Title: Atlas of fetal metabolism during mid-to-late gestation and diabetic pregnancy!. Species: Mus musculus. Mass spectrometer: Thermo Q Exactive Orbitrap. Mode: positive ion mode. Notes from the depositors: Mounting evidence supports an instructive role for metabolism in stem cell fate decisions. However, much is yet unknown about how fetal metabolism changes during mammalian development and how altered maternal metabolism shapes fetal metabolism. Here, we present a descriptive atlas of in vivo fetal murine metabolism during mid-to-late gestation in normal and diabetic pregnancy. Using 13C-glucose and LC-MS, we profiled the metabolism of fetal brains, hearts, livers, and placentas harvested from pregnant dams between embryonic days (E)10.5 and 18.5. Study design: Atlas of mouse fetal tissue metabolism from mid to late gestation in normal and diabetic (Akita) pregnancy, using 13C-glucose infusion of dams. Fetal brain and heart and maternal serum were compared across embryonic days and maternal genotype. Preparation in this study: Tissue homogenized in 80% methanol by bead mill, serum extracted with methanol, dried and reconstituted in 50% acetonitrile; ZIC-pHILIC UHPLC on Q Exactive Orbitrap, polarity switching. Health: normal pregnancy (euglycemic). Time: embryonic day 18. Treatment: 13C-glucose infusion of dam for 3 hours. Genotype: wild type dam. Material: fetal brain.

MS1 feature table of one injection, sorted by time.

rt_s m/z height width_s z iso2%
1373 223.096 4.3e4 26 - -
1373 315.251 3.8e4 23 - -
1373 332.278 3.8e4 20 - -
1373 258.242 3.5e4 16 - -
1373 451.907 3.5e4 16 - -
1373 212.074 3.2e4 20 - -
1373 434.880 2.9e4 16 - -
1373 318.299 2.8e4 20 - -
1373 288.252 2.7e4 26 - -
1373 353.265 2.6e4 16 - -
1373 374.902 2.6e4 158 - -
1373 258.205 2.6e4 23 - -
1373 297.158 2.3e4 26 - -
1373 212.033 2.3e4 50 - -
1373 196.080 2.3e4 37 - -
1373 222.148 2.2e4 23 - -
1373 375.936 2.2e4 26 - -
1373 381.296 2.2e4 20 - -
1373 267.205 2.2e4 16 - -
1373 316.283 1.9e4 23 - -
1373 249.184 1.9e4 23 - -
1373 227.199 1.9e4 23 - -
1373 161.095 1.7e4 23 - -
1373 328.200 1.6e4 20 - -
1373 310.200 1.6e4 16 - -
1373 230.210 1.6e4 20 - -
1373 255.231 1.6e4 23 - -
1373 378.899 1.6e4 85 - -
1373 350.325 1.6e4 23 - -
1373 306.299 1.5e4 16 - -
1373 299.257 1.5e4 30 - -
1373 242.210 1.5e4 20 - -
1373 286.273 1.5e4 16 - -
1373 257.221 1.4e4 20 - -
1373 376.340 1.4e4 13 - -
1373 240.195 1.4e4 16 - -
1373 91.054 1.4e4 23 - -
1373 482.403 1.4e4 23 - -
1373 163.075 1.3e4 30 - -
1373 388.210 1.3e4 20 - -
1373 270.278 1.2e4 16 - -
1373 246.195 1.2e4 16 - -
1373 283.262 1.2e4 20 - -
1373 452.879 1.1e4 20 - -
1373 239.127 1.0e4 13 - -
1373 268.189 1.0e4 13 - -
1373 251.127 1.0e4 23 - -
1373 209.189 9.4e3 16 - -
1373 179.106 9.3e3 16 - -
1373 424.361 9.2e3 16 - -
1373 175.147 9.0e3 13 - -
1373 380.299 8.9e3 13 - -
1373 123.117 8.2e3 54 - -
1373 190.143 8.0e3 256 - -
1376 238.179 1.2e5 20 1 -
1376 383.216 1.0e5 30 1 -
1376 117.070 9.5e4 23 1 -
1376 158.153 7.7e4 26 - -
1376 405.198 4.9e4 26 - -
1376 200.200 4.9e4 16 - -
1376 272.257 4.8e4 20 - -
1376 330.168 4.2e4 26 1 -
1376 186.185 3.9e4 20 - -
1376 406.221 3.8e4 23 1 -
1376 300.288 3.2e4 20 - -
1376 214.179 3.1e4 26 - -
1376 244.226 2.7e4 26 - -
1376 680.477 2.7e4 20 1 -
1376 211.169 2.7e4 26 - -
1376 423.247 2.6e4 23 - -
1376 330.216 2.5e4 23 - -
1376 256.226 2.5e4 23 - -
1376 231.115 2.4e4 30 - -
1376 214.216 2.3e4 13 - -
1376 216.195 2.0e4 23 - -
1376 251.174 2.0e4 16 - -
1376 313.189 2.0e4 20 - -
1376 219.098 1.9e4 16 - -
1376 212.074 1.9e4 88 - -
1376 224.200 1.8e4 16 - -
1376 212.137 1.8e4 23 - -
1376 177.127 1.7e4 20 - -
1376 336.325 1.7e4 20 - -
1376 286.200 1.7e4 26 - -
1376 335.156 1.6e4 30 - -
1376 166.086 1.6e4 30 - -
1376 545.996 1.6e4 26 - -
1376 193.158 1.6e4 23 - -
1376 262.237 1.6e4 20 - -
1376 241.215 1.5e4 13 - -
1376 174.148 1.5e4 30 - -
1376 162.112 1.4e4 30 - -
1376 232.190 1.4e4 30 - -
1376 201.184 1.3e4 20 - -
1376 234.185 1.3e4 20 - -
1376 373.944 1.2e4 44 - -
1376 208.169 1.2e4 16 - -
1376 315.148 1.2e4 16 - -
1376 299.304 1.1e4 44 - -
1376 223.168 1.1e4 26 - -
1376 122.096 9.6e3 27 - -
1376 340.040 9.3e3 33 - -
1376 526.429 9.0e3 16 - -
1376 331.200 8.4e3 26 - -
1376 229.179 7.3e3 23 - -
1379 249.195 1.3e5 20 1 10
1379 256.262 1.1e5 20 1 -
1379 236.073 1.0e5 26 1 -
1379 250.179 9.8e4 20 1 -
1379 212.127 5.8e4 33 - -
1379 181.133 4.9e4 20 - -
1379 220.169 4.7e4 16 - -
1379 172.169 4.2e4 20 - -
1379 210.185 3.9e4 20 - -
1379 200.164 3.7e4 26 - -
1379 370.232 3.3e4 26 - -
1379 180.101 2.7e4 27 - -
1379 355.366 2.6e4 16 - -
1379 212.108 2.6e4 23 - -
1379 198.185 2.4e4 20 - -
1379 227.211 2.4e4 30 - -
1379 241.085 2.4e4 23 - -
1379 242.247 2.3e4 16 - -
1379 353.205 2.3e4 23 - -
1379 284.293 2.1e4 23 - -
1379 261.158 1.8e4 26 - -
1379 165.102 1.8e4 23 - -
1379 225.195 1.7e4 23 - -
1379 226.179 1.7e4 23 - -
1379 144.138 1.6e4 33 - -
1379 194.153 1.6e4 34 - -
1379 284.195 1.5e4 26 - -
1379 154.122 1.5e4 33 - -
1379 336.179 1.5e4 26 - -
1379 156.138 1.5e4 26 - -
1379 160.133 1.4e4 168 - -
1379 182.117 1.3e4 33 - -
1379 170.153 1.2e4 23 - -
1379 209.059 1.2e4 13 - -
1379 310.309 1.2e4 13 - -
1379 370.980 1.1e4 47 - -
1379 146.117 1.1e4 37 - -
1379 222.184 1.0e4 13 - -
1379 221.016 9.8e3 190 - -
1379 366.209 9.4e3 20 - -
1379 396.914 9.4e3 116 - -
1379 179.117 8.8e3 27 - -
1379 166.122 8.6e3 27 - -
1383 169.133 7.7e4 30 - -
1383 151.086 4.1e4 23 - -
1383 190.957 3.7e4 20 - -
1383 188.957 3.6e4 23 - -
1383 219.046 3.2e4 23 - -
1383 236.200 2.0e4 17 - -
1383 433.355 1.8e4 17 - -
1383 162.091 1.8e4 23 - -
1383 230.117 1.8e4 27 - -
1383 226.122 1.6e4 13 - -
1383 119.085 1.0e4 40 - -
1383 168.138 9.3e3 73 - -
1383 400.885 9.0e3 77 - -
1386 220.132 1.1e5 20 1 -
1386 202.122 9.0e4 20 - -
1386 132.076 2.4e4 110 - -
1386 181.169 2.0e4 14 - -
1386 195.185 1.9e4 14 - -
1386 139.122 1.0e4 14 - -
1390 158.096 3.4e4 21 - -
1390 226.158 2.1e4 17 - -
1390 313.319 9.1e3 17 - -
1393 218.210 7.0e4 24 - -
1393 122.060 4.9e4 31 - -
1393 144.080 2.0e4 21 - -
1393 195.112 1.3e4 27 - -
1393 89.071 4.5e3 39 - -
1396 184.169 1.8e4 37 - -
1396 138.066 1.7e4 46 - -
1396 308.089 1.1e4 97 - -
1396 198.054 1.0e4 14 - -
1396 130.065 6.4e3 21 - -
1400 164.970 9.0e3 121 - -
1400 147.055 6.5e3 25 - -
1400 642.600 4.6e3 25 - -
1403 212.052 7.5e3 29 - -
1407 212.062 1.8e4 18 - -
1411 212.177 2.6e4 35 - -
1411 180.981 1.7e4 132 - -
1411 298.345 6.2e3 36 - -
1414 212.104 2.1e4 51 - -
1414 151.032 6.3e3 25 - -
1414 127.086 3.9e3 18 - -
1418 202.963 9.0e3 147 - -
1418 270.314 8.3e3 43 - -
1418 361.210 4.3e3 54 - -
1418 85.051 4.3e3 40 - -
1418 373.023 4.2e3 40 - -
1418 143.070 3.6e3 43 - -
1422 178.985 4.9e4 143 - -
1422 214.252 2.1e4 68 - -
1422 196.012 1.7e4 115 - -
1422 186.952 1.4e4 153 - -
1422 170.997 5.3e3 97 - -
1425 193.001 1.0e5 136 1 38
1425 242.283 2.5e4 50 1 -
1425 147.076 2.0e4 131 - -
1425 181.996 9.2e3 143 - -
1425 219.148 8.0e3 61 - -
1425 198.007 6.2e3 122 - -
1425 188.947 6.1e3 100 - -
1425 366.072 5.3e3 79 - -
1425 295.971 4.6e3 62 - -
1425 208.154 4.1e3 54 - -
1425 298.273 4.0e3 51 - -
1425 230.210 3.6e3 25 - -
1429 212.024 6.4e3 158 - -
1429 217.081 4.9e3 101 - -
1432 200.967 2.3e4 168 - -
1432 210.028 1.5e4 136 - -
1432 169.001 1.3e4 157 - -
1432 196.994 5.6e3 94 - -
1432 181.014 5.0e3 76 - -
1432 126.022 4.1e3 47 - -
1436 154.990 1.7e4 71 - -
1436 196.016 5.6e3 43 - -
1440 207.017 1.4e4 154 - -
1440 139.987 4.1e3 65 - -
1443 211.096 3.8e3 32 - -
1447 216.978 7.1e3 151 - -
1447 209.012 5.6e3 90 - -
1447 269.210 3.6e3 33 - -
1450 212.175 2.3e4 47 - -
1450 183.017 5.6e3 72 - -
1450 244.262 5.6e3 29 - -
1450 108.081 3.7e3 29 - -
1454 391.959 8.0e3 171 - -
1454 322.035 5.4e3 108 - -
1454 452.393 3.9e3 22 - -
1454 194.128 3.8e3 36 - -
1458 216.941 4.3e3 79 - -
1461 260.148 3.7e3 65 - -
1465 135.080 5.0e3 140 - -
1465 190.143 3.6e3 29 - -
1472 177.085 5.1e3 165 - -
1476 225.195 4.7e3 61 - -
1476 211.143 4.7e3 133 - -
1476 138.091 4.4e3 146 - -
1476 237.185 4.4e3 36 - -
1476 110.060 4.2e3 83 - -
1476 254.149 3.9e3 29 - -
1479 194.153 1.3e4 47 - -
1479 394.044 6.2e3 263 - -
1479 171.104 5.6e3 65 - -
1479 230.130 5.5e3 29 - -
1479 139.075 5.1e3 169 - -
1479 164.106 3.9e3 50 - -
1486 212.075 8.9e3 87 - -
1486 199.096 4.5e3 61 - -
1486 170.081 3.5e3 14 - -
1490 117.091 4.2e3 97 - -
1494 212.177 3.0e4 82 - -
1494 258.278 5.3e3 54 - -
1494 140.070 4.3e3 43 - -
1497 199.132 4.7e3 224 - -
1497 179.106 4.4e3 137 - -
1497 468.387 4.1e3 69 - -
1497 143.070 4.0e3 29 - -
1504 161.117 4.4e3 90 - -
1504 241.144 4.2e3 36 - -
1504 278.083 3.8e3 47 - -
1508 240.135 4.5e3 22 - -
1508 215.157 4.2e3 158 - -
1512 409.242 7.1e3 158 - -
1512 91.054 6.3e3 50 - -
1512 247.226 5.1e3 72 - -
1512 298.273 4.8e3 75 - -
1512 215.138 4.0e3 18 - -
1515 385.145 3.9e3 43 - -
1519 209.059 5.7e3 235 - -
1519 152.070 5.0e3 47 - -
1519 452.392 4.7e3 50 - -
1519 309.179 4.4e3 129 - -
1519 267.170 3.8e3 18 - -
1522 230.247 6.0e4 43 1 -
1522 341.216 6.1e3 177 - -
1522 268.153 4.4e3 115 - -
1526 171.105 6.9e3 126 - -
1526 327.076 6.3e3 53 - -
1526 226.121 5.6e3 54 - -
1526 323.168 4.9e3 171 - -
1526 141.065 4.8e3 68 - -
1526 324.143 4.1e3 42 - -
1526 117.091 3.9e3 39 - -
1530 239.128 5.6e3 189 - -
1530 208.154 4.8e3 131 - -
1530 257.098 4.4e3 164 - -
1530 129.127 4.3e3 35 - -
1533 211.096 4.7e3 39 - -
1536 218.110 4.3e3 64 - -
1540 212.062 2.3e4 75 - -
1540 212.130 2.2e4 18 - -
1540 304.298 1.4e4 53 - -
1540 232.190 4.7e3 161 - -
1543 212.074 8.9e3 35 - -
1543 212.117 8.2e3 39 - -
1543 193.143 5.1e3 200 - -
1543 424.361 4.9e3 147 - -
1543 380.335 4.9e3 82 - -
1543 198.148 4.8e3 144 - -
1543 225.195 4.6e3 141 - -
1547 237.185 3.9e3 35 - -
1550 171.120 7.2e3 57 - -
1550 217.081 4.3e3 39 - -
1554 200.172 5.9e3 169 - -
1558 212.105 2.4e4 125 - -
1558 202.216 2.3e4 39 - -
1561 319.165 5.2e3 133 - -
1561 230.130 4.7e3 28 - -
1561 468.387 4.5e3 56 - -
1561 242.283 4.4e3 39 - -
1565 212.052 1.0e4 132 - -
1565 228.267 7.9e3 110 - -
1565 241.144 4.8e3 25 - -
1565 170.081 4.1e3 88 - -
1568 230.117 4.5e3 112 - -
1572 171.053 6.5e3 39 - -
1575 171.105 6.3e3 106 - -
1575 490.978 5.7e3 43 - -
1575 278.083 4.4e3 43 - -
1575 226.159 4.4e3 43 - -
1579 212.059 2.9e4 28 - -
1579 171.105 6.5e3 124 - -
1579 410.182 5.2e3 32 - -
1579 177.085 4.5e3 21 - -
1579 120.081 3.9e3 35 - -
1583 82.053 5.4e3 92 - -
1583 135.080 4.9e3 67 - -
1583 167.081 4.5e3 28 - -
1583 254.149 4.5e3 35 - -
1583 179.106 4.4e3 88 - -
1583 152.070 4.4e3 32 - -
1583 196.132 4.2e3 25 - -
1586 424.184 4.8e3 52 - -
1589 213.195 5.3e3 50 - -
1589 371.314 4.4e3 28 - -
1593 91.054 6.0e3 66 - -
1593 400.886 4.8e3 49 - -
1596 212.066 7.8e3 25 - -
1600 200.236 8.1e3 95 - -
1600 212.118 5.6e3 21 - -
1600 241.178 4.8e3 120 - -
1600 217.081 4.7e3 49 - -
1600 157.133 4.3e3 112 - -
1604 158.190 3.8e4 77 - -
1604 214.216 7.1e3 63 - -
1604 174.185 5.9e3 35 - -
1604 139.075 4.9e3 53 - -
1604 140.070 4.6e3 95 - -
1604 89.071 4.0e3 53 - -
1607 327.076 6.2e3 70 - -
1607 324.142 4.0e3 24 - -
1611 212.130 2.9e4 56 - -
1611 212.178 2.4e4 63 - -
1611 187.224 5.8e3 102 - -
1611 226.121 4.6e3 24 - -
1614 215.102 5.8e3 66 - -
1614 134.080 4.7e3 42 - -
1614 112.050 4.0e3 56 - -
1617 212.104 3.0e4 56 - -
1617 171.120 8.3e3 59 - -
1617 137.024 4.5e3 14 - -
1621 186.221 3.8e4 159 - -
1621 237.185 4.9e3 59 - -
1621 117.091 4.3e3 24 - -
1621 148.096 4.3e3 53 - -
1624 380.335 3.9e3 24 - -
1628 141.065 4.0e3 66 - -
1632 305.250 4.8e3 249 - -
1632 404.180 3.8e3 21 - -
1635 452.393 4.6e3 66 - -
1635 268.153 4.4e3 45 - -
1635 283.102 4.3e3 46 - -
1639 245.210 4.3e3 21 - -
1652 194.128 4.5e3 28 - -
1656 212.058 3.2e4 21 - -
1656 137.024 4.9e3 31 - -
1656 148.096 4.4e3 21 - -
1656 116.107 4.3e3 35 - -
1659 212.104 3.0e4 38 - -
1659 241.144 4.8e3 17 - -
1659 371.314 4.2e3 24 - -
1666 195.137 4.6e3 17 - -
